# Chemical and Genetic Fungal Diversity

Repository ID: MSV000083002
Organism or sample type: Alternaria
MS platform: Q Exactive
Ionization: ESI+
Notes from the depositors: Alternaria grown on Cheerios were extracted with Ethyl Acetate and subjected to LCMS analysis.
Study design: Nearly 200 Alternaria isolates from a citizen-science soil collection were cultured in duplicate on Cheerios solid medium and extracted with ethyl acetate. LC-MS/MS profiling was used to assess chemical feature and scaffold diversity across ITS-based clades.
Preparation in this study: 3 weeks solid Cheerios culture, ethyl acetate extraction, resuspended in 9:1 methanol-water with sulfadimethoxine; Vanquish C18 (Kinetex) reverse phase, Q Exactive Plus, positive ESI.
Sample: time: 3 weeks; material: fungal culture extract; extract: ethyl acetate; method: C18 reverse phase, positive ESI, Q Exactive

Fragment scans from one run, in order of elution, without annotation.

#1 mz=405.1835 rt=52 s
"mz","intensity"
"161.0547","45"
"173.0547","100"
"193.0810","22"
"205.0810","100"
"311.1177","4"
"343.1063","5"
"343.1462","97"
"344.1487","5"
"363.2005","14"
"364.2023","5"
"375.1697","6"

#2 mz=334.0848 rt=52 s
"mz","intensity"
"158.9740","10"
"176.9844","5"
"252.0307","8"
"270.0423","77"
"271.0445","6"
"288.0528","86"
"289.0554","7"
"293.0583","100"
"294.0616","9"
"311.0688","24"
"312.0708","2"
"334.0842","5"

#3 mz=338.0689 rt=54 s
"mz","intensity"
"67.0546","3"
"69.0700","4"
"81.0702","4"
"84.0808","3"
"95.0857","5"
"109.1013","3"
"118.0651","4"
"130.0653","3"
"146.0600","5"
"158.0605","9"
"163.0864","5"
"175.0876","4"
"176.0709","7"
"184.1698","42"
"206.0366","7"
"212.9720","9"
"219.0320","7"
"226.9511","11"
"230.9828","3"
"231.9550","5"
"240.9668","34"
"255.0092","10"
"258.9780","7"
"273.0195","100"
"274.0225","6"
"285.0192","67"
"286.0223","5"
"303.0297","23"

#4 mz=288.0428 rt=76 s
"mz","intensity"
"69.0335","2"
"113.0597","30"
"114.0631","3"
"165.0546","4"
"177.9949","5"
"196.0057","5"
"205.9892","4"
"224.0004","100"
"225.0032","6"
"242.0109","22"
"247.0164","39"
"248.0188","3"
"271.0613","2"

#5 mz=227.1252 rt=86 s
"mz","intensity"
"84.0556","2"
"123.0441","3"
"141.0546","3"
"151.0727","88"
"165.0548","3"
"165.0882","100"
"166.0927","3"
"167.0701","3"
"183.0652","30"
"184.0684","2"
"195.0988","25"
"197.1144","5"
"209.0807","4"
"227.1241","2"

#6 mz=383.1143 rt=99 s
"mz","intensity"
"130.0652","8"
"148.0758","6"
"151.0733","4"
"172.0752","2"
"180.0388","4"
"190.0867","11"
"247.0215","6"
"259.0214","15"
"261.0185","2"
"271.0211","6"
"289.0317","87"
"290.0353","23"
"291.0291","13"
"301.0315","100"
"302.0349","28"
"303.0286","19"
"319.0412","29"
"320.0452","6"
"321.0392","5"
"337.0519","9"
"360.2482","2"

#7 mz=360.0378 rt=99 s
"mz","intensity"
"116.1070","10"
"123.1169","3"
"177.0881","2"
"257.0895","7"
"360.0379","100"

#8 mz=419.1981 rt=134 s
"mz","intensity"
"161.0541","6"
"193.0805","6"
"205.0804","53"
"237.1067","15"
"249.1065","100"
"250.1090","6"
"419.1987","13"

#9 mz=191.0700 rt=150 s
"mz","intensity"
"106.0650","1"
"109.1011","1"
"116.9660","4"
"120.0806","7"
"121.0839","1"
"123.0378","1"
"128.0302","3"
"131.0491","1"
"131.0854","1"
"135.0803","1"
"137.0358","5"
"139.9819","9"
"145.1008","1"
"146.0597","20"
"149.0231","2"
"149.0596","1"
"150.0542","1"
"151.0383","2"
"154.9689","1"
"163.0745","1"
"163.0864","2"
"167.9767","18"
"168.9774","1"
"173.0709","1"
"174.0546","12"
"191.0697","100"

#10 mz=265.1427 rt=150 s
"mz","intensity"
"69.0699","39"
"81.0698","56"
"91.0540","39"
"95.0853","61"
"102.0912","70"
"105.0697","38"
"109.1011","38"
"118.0649","56"
"119.0853","40"
"120.0806","64"
"123.1166","46"
"135.0802","67"
"159.0802","36"
"159.1165","39"
"161.0957","43"
"165.0907","41"
"168.0779","37"
"175.0750","70"
"175.1113","41"
"187.1115","51"
"190.0494","61"
"201.1272","42"
"203.1063","70"
"229.1219","41"
"232.0598","38"
"247.1324","58"
"247.2418","35"
"265.1431","100"

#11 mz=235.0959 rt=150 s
"mz","intensity"
"81.0698","9"
"93.0698","3"
"95.0854","8"
"107.0855","4"
"109.1011","3"
"119.0852","7"
"121.1009","4"
"125.0957","5"
"129.0697","3"
"133.1009","6"
"139.0724","7"
"151.0726","14"
"161.0957","14"
"174.0671","8"
"175.0750","27"
"179.1064","5"
"185.0594","13"
"189.0555","4"
"189.0904","33"
"189.1634","9"
"191.0700","18"
"193.0492","47"
"207.0644","6"
"217.0496","7"
"217.0853","100"
"217.1576","7"
"218.0890","7"
"235.0950","69"

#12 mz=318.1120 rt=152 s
"mz","intensity"
"81.0700","3"
"102.0912","14"
"103.0944","7"
"116.1070","4"
"123.1165","3"
"139.0724","6"
"151.0729","4"
"158.0574","4"
"209.0481","2"
"229.0741","4"
"235.0266","4"
"236.0572","5"
"253.0379","71"
"254.0412","14"
"254.0701","10"
"259.0548","5"
"271.0484","55"
"272.0522","12"
"272.0797","100"
"273.0827","6"
"276.0529","8"
"277.0189","4"
"278.0495","8"
"287.0641","4"
"290.0904","28"
"295.0286","4"
"295.0957","10"

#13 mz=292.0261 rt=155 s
"mz","intensity"
"70.9578","5"
"72.9370","3"
"130.0650","7"
"142.9788","5"
"160.9892","3"
"168.9944","8"
"199.0051","2"
"229.0858","5"
"250.9985","5"
"257.0804","19"
"269.0102","100"
"270.0134","7"
"275.0909","7"
"287.0207","36"
"292.0262","14"

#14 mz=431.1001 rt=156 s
"mz","intensity"
"201.0431","4"
"209.0480","3"
"235.0264","8"
"253.0378","100"
"254.0411","7"
"271.0484","67"
"272.0521","5"
"276.0536","7"
"431.1001","38"

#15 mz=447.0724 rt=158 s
"mz","intensity"
"70.9579","4"
"72.9371","3"
"90.9476","2"
"134.0725","3"
"142.9790","4"
"160.9894","2"
"168.9944","7"
"197.0807","5"
"199.0051","3"
"207.9816","3"
"225.9925","2"
"250.9989","5"
"253.0382","3"
"268.0007","4"
"269.0104","100"
"270.0135","10"
"271.0486","2"
"286.0129","6"
"287.0208","31"
"288.0240","3"
"292.0263","7"
"377.0675","17"
"378.0706","2"
"387.0508","5"
"447.0727","73"

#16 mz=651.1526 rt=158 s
"mz","intensity"
"69.9142","2"
"84.0806","2"
"135.0804","7"
"137.0595","2"
"184.1696","2"
"215.0175","3"
"233.0284","18"
"251.0387","8"
"259.0069","4"
"276.0219","4"
"277.0184","67"
"278.0199","6"
"278.0497","2"
"294.0329","3"
"295.0288","54"
"296.0312","5"
"328.2111","3"
"385.0768","3"
"395.0588","3"
"437.0695","13"
"453.0825","3"
"454.0832","10"
"455.0810","100"
"456.0809","15"

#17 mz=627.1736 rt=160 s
"mz","intensity"
"235.0271","7"
"253.0381","100"
"254.0412","4"
"271.0488","69"
"272.0522","4"
"272.0809","4"
"276.0541","5"
"431.1009","59"
"432.1312","5"

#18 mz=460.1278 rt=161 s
"mz","intensity"
"138.0227","3"
"156.0331","6"
"197.0809","2"
"216.1226","3"
"220.0639","4"
"236.0591","17"
"238.0749","23"
"253.0381","9"
"254.0697","57"
"255.0727","4"
"256.0859","4"
"264.0536","13"
"271.0486","6"
"272.0803","2"
"277.0858","3"
"282.0646","100"
"283.0674","7"
"300.0750","34"
"301.0778","3"
"305.0804","11"
"460.1280","40"

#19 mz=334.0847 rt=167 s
"mz","intensity"
"116.1073","6"
"117.1103","4"
"151.0731","8"
"158.9739","10"
"163.0731","4"
"176.9846","5"
"197.0799","4"
"215.0315","8"
"226.1806","6"
"247.0275","6"
"252.0304","6"
"253.0381","3"
"265.0380","12"
"269.0107","37"
"270.0139","13"
"270.0418","67"
"271.0470","7"
"272.1856","21"
"283.0478","4"
"287.0210","13"
"288.0533","76"
"289.0563","4"
"292.0267","15"
"293.0314","4"
"293.0583","100"
"294.0620","9"
"311.0684","26"
"334.0854","12"

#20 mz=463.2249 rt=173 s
"mz","intensity"
"205.0808","22"
"237.1069","14"
"249.1070","100"
"250.1098","6"
"463.2248","24"

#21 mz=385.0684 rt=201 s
"mz","intensity"
"123.0441","4"
"151.0728","4"
"183.1016","3"
"261.1069","20"
"323.1438","4"
"337.1592","100"
"338.1622","6"
"385.0688","96"

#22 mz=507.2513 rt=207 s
"mz","intensity"
"151.0727","4"
"205.0806","3"
"245.0688","4"
"249.1069","100"
"250.1095","4"
"263.0804","3"
"281.1331","21"
"293.1331","7"
"325.1593","7"
"337.1592","20"
"467.1944","2"
"507.2511","27"

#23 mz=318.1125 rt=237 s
"mz","intensity"
"125.0598","4"
"148.0757","12"
"163.0732","4"
"195.0288","3"
"211.0638","2"
"229.0736","3"
"236.0581","3"
"254.0697","12"
"272.0806","100"
"273.0842","6"
"276.1204","2"
"277.0857","4"
"278.0501","5"
"290.0911","29"
"295.0963","19"
"299.1378","2"
"313.1078","2"

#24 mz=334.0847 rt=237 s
"mz","intensity"
"130.0652","4"
"158.9739","7"
"163.0726","8"
"176.9844","4"
"195.0993","2"
"239.1245","2"
"252.0308","7"
"257.0816","2"
"270.0423","66"
"271.0452","5"
"288.0529","70"
"289.0556","5"
"292.0645","2"
"293.0583","100"
"294.0611","9"
"311.0688","25"
"312.0720","2"
"334.0848","20"

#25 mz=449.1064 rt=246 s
"mz","intensity"
"93.0700","3"
"111.0805","3"
"123.0550","2"
"146.0340","36"
"153.0911","5"
"161.0575","5"
"175.0367","9"
"187.0733","5"
"203.0681","21"
"204.0759","100"
"205.0793","7"
"236.0657","4"
"245.1027","3"
"268.0201","14"
"269.0279","22"
"278.9833","4"
"293.9922","3"
"334.9958","4"
"336.0042","22"
"337.0072","5"
"345.0171","9"
"346.0195","3"
"350.0558","3"
"374.0558","4"
"392.0667","82"
"393.0695","28"
"394.0728","3"
"449.1037","77"

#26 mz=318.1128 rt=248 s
"mz","intensity"
"86.0965","2"
"174.0552","4"
"186.0744","2"
"229.0749","2"
"236.0581","3"
"254.0697","13"
"272.0807","100"
"273.0836","7"
"277.0849","4"
"278.0506","4"
"290.0913","27"
"291.0948","2"
"295.0965","20"

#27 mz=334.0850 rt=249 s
"mz","intensity"
"137.0599","2"
"158.9740","8"
"163.0727","2"
"168.1024","2"
"176.9845","4"
"252.0309","7"
"270.0425","62"
"271.0456","5"
"288.0531","67"
"289.0550","6"
"293.0584","100"
"294.0613","10"
"311.0690","23"
"312.0720","3"
"334.0850","23"

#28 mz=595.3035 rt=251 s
"mz","intensity"
"249.1072","33"
"337.1595","100"
"338.1623","7"
"369.1856","44"
"370.1881","3"
"595.3035","32"

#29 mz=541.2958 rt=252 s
"mz","intensity"
"165.0884","15"
"177.0884","90"
"178.0926","3"
"195.0990","20"
"207.0990","100"
"208.1021","4"
"227.1250","3"
"253.1409","5"
"269.1358","5"
"283.1514","63"
"284.1542","5"
"301.1620","18"
"315.1777","5"
"523.0933","3"
"541.3016","6"

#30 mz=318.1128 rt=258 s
"mz","intensity"
"81.0699","3"
"95.0855","3"
"109.1012","2"
"133.1014","3"
"186.0548","6"
"200.0707","45"
"201.0743","10"
"229.0746","3"
"230.0576","4"
"231.0629","3"
"236.0586","4"
"244.1331","3"
"254.0696","12"
"255.0652","3"
"258.0529","3"
"259.0587","2"
"272.0807","100"
"272.1633","5"
"273.0760","64"
"274.0794","26"
"277.0871","4"
"277.1764","2"
"278.0510","3"
"290.0913","28"
"295.0967","22"
"301.1446","6"
"301.2151","3"
"313.1069","3"

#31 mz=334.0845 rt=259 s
"mz","intensity"
"81.0700","3"
"95.0854","3"
"158.9741","9"
"163.0728","4"
"176.9845","3"
"252.0311","6"
"270.0425","60"
"271.0454","4"
"273.0729","13"
"288.0532","65"
"289.0563","4"
"293.0584","100"
"294.0610","10"
"301.1433","7"
"302.1465","2"
"311.0689","23"
"312.0721","3"
"317.0771","2"
"319.1528","2"
"334.0852","23"

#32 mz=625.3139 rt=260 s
"mz","intensity"
"177.0882","5"
"187.0706","2"
"195.0986","2"
"207.0988","6"
"217.0808","38"
"249.1071","100"
"250.1095","5"
"261.1071","23"
"279.1173","4"
"283.1515","3"
"293.1332","14"
"325.1587","3"
"337.1593","96"
"338.1626","8"
"367.1697","16"
"369.1854","42"
"370.1891","4"
"399.1962","8"
"531.2513","14"
"563.2769","94"
"564.2794","13"
"595.3033","41"
"596.3059","6"
"625.3132","9"

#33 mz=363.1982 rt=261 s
"mz","intensity"
"163.0726","100"
"164.0770","3"
"177.0883","77"
"178.0925","8"
"193.0835","3"
"207.0989","93"
"208.1023","7"
"225.1095","18"
"239.1251","22"
"259.1443","9"
"260.1473","3"
"269.1357","42"
"270.1384","3"
"275.0565","2"
"283.1517","5"
"287.1448","8"
"301.1624","4"
"317.0674","4"
"345.0632","3"
"345.2063","2"

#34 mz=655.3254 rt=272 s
"mz","intensity"
"72.0808","2"
"217.0810","27"
"235.1447","5"
"249.1071","26"
"261.1071","23"
"279.1174","6"
"281.1340","3"
"293.1334","21"
"325.1595","15"
"337.1594","100"
"338.1619","7"
"367.1691","9"
"369.1854","39"
"370.1879","3"
"399.1954","2"
"531.2511","10"
"563.2765","39"
"564.2799","5"
"593.2883","4"
"595.3035","13"
"596.3032","2"
"607.3034","25"
"608.3086","3"
"625.3139","5"

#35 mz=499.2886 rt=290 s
"mz","intensity"
"59.0495","1"
"86.0964","1"
"117.0906","1"
"121.1015","1"
"187.0576","1"
"236.0819","2"
"278.1288","1"
"306.1239","2"
"324.1342","34"
"325.1375","4"
"352.1295","3"
"481.2881","1"
"499.2881","100"

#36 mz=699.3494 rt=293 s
"mz","intensity"
"163.0725","3"
"177.0883","4"
"185.0548","2"
"207.0993","5"
"217.0810","2"
"261.1074","46"
"262.1101","3"
"293.1336","36"
"294.1365","3"
"325.1596","21"
"337.1597","100"
"338.1628","8"
"355.1707","3"
"369.1861","30"
"370.1898","3"
"413.2120","3"
"575.2777","24"
"576.2817","4"
"607.3041","69"
"608.3064","13"
"637.3118","4"
"639.3296","18"
"640.3322","3"
"651.3295","14"
"669.3423","5"
"699.3541","2"

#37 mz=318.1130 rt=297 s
"mz","intensity"
"60.0447","4"
"69.0701","4"
"69.9178","3"
"81.0699","3"
"93.0699","3"
"95.0855","5"
"107.0857","3"
"109.1013","3"
"123.1170","3"
"163.0745","4"
"166.1228","9"
"175.0393","6"
"175.1119","8"
"194.1180","5"
"231.1377","3"
"236.0603","3"
"236.1291","4"
"254.0699","13"
"259.1331","9"
"272.0808","100"
"273.0841","7"
"277.0896","6"
"277.1441","13"
"287.0188","70"
"290.0913","29"
"295.0967","27"
"305.0294","19"
"313.1071","4"

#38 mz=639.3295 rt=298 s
"mz","intensity"
"177.0884","3"
"183.0650","2"
"217.0809","3"
"261.1071","4"
"293.1334","52"
"294.1366","3"
"325.1595","54"
"326.1620","4"
"337.1595","100"
"338.1625","8"
"561.1400","2"
"607.3065","3"
"639.3292","32"

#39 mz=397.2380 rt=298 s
"mz","intensity"
"69.0700","40"
"81.0700","100"
"83.0857","32"
"86.0963","41"
"93.0701","60"
"95.0855","84"
"107.0856","63"
"109.1015","43"
"111.0806","58"
"116.1070","38"
"119.0856","44"
"123.1168","31"
"133.1012","59"
"135.0804","41"
"145.1012","33"
"157.1012","39"
"163.0737","40"
"177.0891","36"
"217.1593","40"
"241.1860","58"
"253.1948","35"
"259.1692","44"
"269.1545","43"
"297.1855","33"
"337.1072","41"
"361.2143","58"
"379.2246","91"
"397.2390","82"

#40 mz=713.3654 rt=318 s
"mz","intensity"
"177.0883","10"
"207.0989","12"
"261.1072","7"
"293.1333","3"
"305.1333","2"
"337.1593","41"
"338.1626","3"
"369.1854","17"
"381.1859","2"
"413.2118","11"
"619.3018","2"
"651.3291","100"
"652.3312","19"
"683.3546","12"
"684.3571","2"

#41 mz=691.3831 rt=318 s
"mz","intensity"
"163.0726","21"
"177.0883","85"
"178.0925","4"
"207.0989","100"
"208.1023","6"
"237.1098","4"
"239.1252","11"
"253.1408","13"
"269.1355","10"
"283.1514","48"
"284.1539","4"
"301.1622","12"
"313.1622","2"
"315.1784","2"
"329.1934","4"
"359.2042","3"
"363.1985","2"
"377.2142","6"
"597.3211","6"
"691.3870","2"

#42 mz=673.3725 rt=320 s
"mz","intensity"
"177.0883","100"
"178.0925","3"
"207.0989","99"
"208.1021","4"
"253.1407","5"
"269.1358","2"
"283.1514","52"
"284.1539","4"
"301.1618","11"
"329.1932","3"
"377.2144","4"

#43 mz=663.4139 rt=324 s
"mz","intensity"
"203.0591","2"
"277.1474","3"
"315.1630","43"
"316.1663","4"
"333.1735","100"
"334.1768","10"
"351.1841","22"
"352.1874","2"
"356.1895","5"
"374.2001","11"
"609.3813","3"
"627.3922","18"
"628.3961","4"

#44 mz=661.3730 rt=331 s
"mz","intensity"
"163.0724","4"
"177.0883","85"
"178.0925","3"
"207.0989","100"
"208.1024","5"
"239.1249","4"
"253.1407","6"
"269.1356","6"
"283.1512","70"
"284.1543","6"
"301.1618","22"
"315.1774","7"

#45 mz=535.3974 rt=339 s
"mz","intensity"
"109.1013","1"
"199.1324","2"
"214.1591","1"
"215.1283","1"
"351.2135","1"
"416.2036","1"
"447.2714","1"
"448.2745","1"
"449.2868","3"
"476.2227","2"
"495.2700","1"
"518.2884","1"
"535.3968","100"

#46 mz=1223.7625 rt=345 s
"mz","intensity"
"360.2255","2"
"616.3668","100"
"617.3699","16"
"630.3821","55"
"631.3854","10"

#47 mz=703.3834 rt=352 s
"mz","intensity"
"177.0883","94"
"178.0924","3"
"207.0989","100"
"208.1022","5"
"253.1408","6"
"269.1356","3"
"283.1513","51"
"284.1541","4"
"301.1618","12"
"329.1931","3"
"359.2035","3"
"377.2139","7"

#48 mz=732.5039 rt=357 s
"mz","intensity"
"60.0447","54"
"177.0883","13"
"207.0989","14"
"270.2793","2"
"282.2791","17"
"283.1513","9"
"300.2896","18"
"301.1617","2"
"318.3000","100"
"319.3034","12"

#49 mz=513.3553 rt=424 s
"mz","intensity"
"72.0808","1"
"113.0960","3"
"170.1539","55"
"171.1574","6"
"229.1950","1"
"311.2368","1"
"326.3049","3"
"453.3080","2"
"469.3661","3"
"495.4531","1"
"513.3553","100"

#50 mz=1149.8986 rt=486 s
"mz","intensity"
"102.0915","5"
"311.2943","20"
"328.3208","7"
"368.3521","44"
"369.3551","5"
"468.4410","100"
"469.4441","15"

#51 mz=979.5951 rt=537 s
"mz","intensity"
"81.0699","1"
"95.0855","1"
"203.0529","2"
"259.0787","2"
"306.2789","7"
"307.2822","2"
"347.0943","2"
"365.1050","5"
"421.1310","3"
"537.3033","34"
"538.3068","5"
"575.5019","2"
"699.3546","44"
"700.3578","9"
"817.5420","5"
"818.5457","2"
"979.5946","100"
